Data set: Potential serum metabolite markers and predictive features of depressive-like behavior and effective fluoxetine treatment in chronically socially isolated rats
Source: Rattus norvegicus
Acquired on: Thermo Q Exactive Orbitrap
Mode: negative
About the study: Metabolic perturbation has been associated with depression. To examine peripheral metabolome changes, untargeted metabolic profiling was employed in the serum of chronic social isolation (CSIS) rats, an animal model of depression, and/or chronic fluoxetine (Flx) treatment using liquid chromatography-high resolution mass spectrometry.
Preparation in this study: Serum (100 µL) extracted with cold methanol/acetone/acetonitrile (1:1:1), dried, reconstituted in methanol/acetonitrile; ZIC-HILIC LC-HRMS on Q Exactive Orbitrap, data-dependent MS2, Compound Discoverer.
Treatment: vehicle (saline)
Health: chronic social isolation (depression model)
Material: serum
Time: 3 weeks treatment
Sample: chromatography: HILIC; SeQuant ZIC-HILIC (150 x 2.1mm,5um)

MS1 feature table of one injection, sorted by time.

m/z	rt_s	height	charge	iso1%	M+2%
213.8899	1701	1.3e4	-	-	-
215.8866	1701	1.1e4	-	-	-
203.7996	1701	7.4e3	-	-	-
90.0272	1701	7.2e3	-	-	-
141.8692	1705	2.7e5	-	-	-
118.9055	1705	1.2e5	-	-	-
66.0097	1705	8.8e4	-	-	-
221.8429	1705	4.8e4	-	-	-
138.0321	1705	3.6e4	-	-	-
89.0030	1705	2.7e4	-	-	-
258.8189	1705	2.6e4	-	-	-
253.8269	1705	2.5e4	-	-	-
224.8275	1705	1.6e4	-	-	-
260.8159	1705	8.9e3	-	-	-
89.0083	1705	8.2e3	-	-	-
295.8197	1705	7.3e3	-	-	-
325.7325	1705	7.2e3	-	-	-
180.8798	1708	2.7e4	-	-	-
218.8769	1712	1.1e4	-	-	-
91.0295	1715	8.0e4	-	-	-
243.8994	1715	3.4e4	-	-	-
89.0155	1715	1.5e4	-	-	-
132.8691	1718	1.7e5	-	-	-
245.8948	1718	1.5e4	-	-	-
88.9888	1718	7.3e3	-	-	-
86.0002	1722	2.2e5	-	-	-
89.0478	1722	2.4e4	-	-	-
186.8649	1722	1.3e4	-	-	-
193.8162	1725	3.7e4	-	-	-
89.0487	1725	7.9e3	-	-	-
103.0412	1728	1.3e5	-	-	-
66.0097	1732	9.1e4	-	-	-
91.0293	1735	7.8e4	-	-	-
89.0350	1735	1.2e4	-	-	-
87.0094	1739	4.7e5	-	-	-
116.9086	1745	1.3e5	-	-	-
77.0157	1745	7.0e3	-	-	-
89.0029	1749	2.3e4	-	-	-
83.0257	1752	7.6e4	-	-	-
216.8813	1756	1.7e4	-	-	-
87.0094	1759	4.5e5	-	-	-
92.0351	1759	4.3e5	-	-	-
86.0002	1759	2.5e5	-	-	-
91.0293	1766	6.4e4	-	-	-
89.0030	1766	1.7e4	-	-	-
94.9259	1776	1.1e5	-	-	-
87.0094	1780	4.0e5	-	-	-
125.9301	1780	3.2e4	-	-	-
137.0257	1780	1.6e4	-	-	-
91.0043	1783	4.8e5	-	-	-
116.9085	1783	1.6e5	-	-	-
115.9221	1783	6.6e4	-	-	-
86.0002	1787	2.3e5	-	-	-
89.0157	1787	1.1e4	-	-	-
75.0090	1790	1.1e5	-	-	-
103.0411	1790	7.8e4	-	-	-
89.0279	1790	6.4e4	-	-	-
137.0257	1794	1.8e4	-	-	-
140.9873	1794	1.1e4	-	-	-
115.9220	1797	8.5e4	-	-	-
86.0002	1801	3.0e5	-	-	-
132.8691	1801	1.5e5	-	-	-
83.0255	1801	1.0e5	-	-	-
66.0097	1801	8.7e4	-	-	-
150.8877	1801	1.4e4	-	-	-
121.9454	1804	9.9e4	-	-	-
91.0042	1815	3.5e5	-	-	-
92.0352	1818	2.9e5	-	-	-
152.8848	1822	1.4e4	-	-	-
87.0094	1832	3.3e5	-	-	-
86.0002	1832	2.9e5	-	-	-
160.8431	1832	2.0e5	-	-	-
118.9055	1832	2.0e5	1	1	-
94.9259	1832	1.4e5	-	-	-
83.0255	1832	1.1e5	-	-	-
66.0097	1832	1.0e5	-	-	-
138.0321	1832	3.9e4	-	-	-
73.9708	1832	2.9e4	-	-	-
89.0340	1832	9.9e3	-	-	-
61.9900	1836	8.9e3	-	-	-
102.9579	1840	4.6e4	-	-	-
134.8961	1843	1.1e5	-	-	-
92.0352	1850	2.8e5	-	-	-
144.9246	1850	5.5e4	-	-	-
137.0258	1850	1.6e4	-	-	-
89.0027	1850	1.3e4	-	-	-
91.0044	1857	3.4e5	-	-	-
83.0255	1857	9.9e4	-	-	-
160.8431	1861	1.8e5	-	-	-
115.9221	1861	1.0e5	-	-	-
75.0090	1861	1.0e5	-	-	-
103.0412	1861	5.7e4	-	-	-
138.0321	1861	4.0e4	-	-	-
86.0002	1872	2.8e5	-	-	-
96.0100	1872	6.1e4	-	-	-
144.9246	1872	6.0e4	-	-	-
89.0035	1875	7.3e3	-	-	-
89.0279	1886	4.7e4	-	-	-
89.0027	1886	1.2e4	-	-	-
144.9246	1889	5.8e4	-	-	-
134.8962	1893	8.7e4	-	-	-
91.0043	1900	3.2e5	-	-	-
96.0099	1903	5.1e4	-	-	-
90.0284	1918	1.8e5	-	-	-
137.0258	1918	1.4e4	-	-	-
91.0044	1921	3.3e5	-	-	-
86.0002	1921	2.8e5	-	-	-
138.0321	1925	3.6e4	-	-	-
83.0255	1935	1.0e5	-	-	-
75.0090	1935	9.5e4	-	-	-
138.0321	1939	3.9e4	-	-	-
61.9861	1943	1.2e4	-	-	-
87.0094	1946	2.7e5	-	-	-
115.9221	1946	1.3e5	-	-	-
137.0257	1960	1.1e4	-	-	-
162.8407	1964	1.3e5	-	-	-
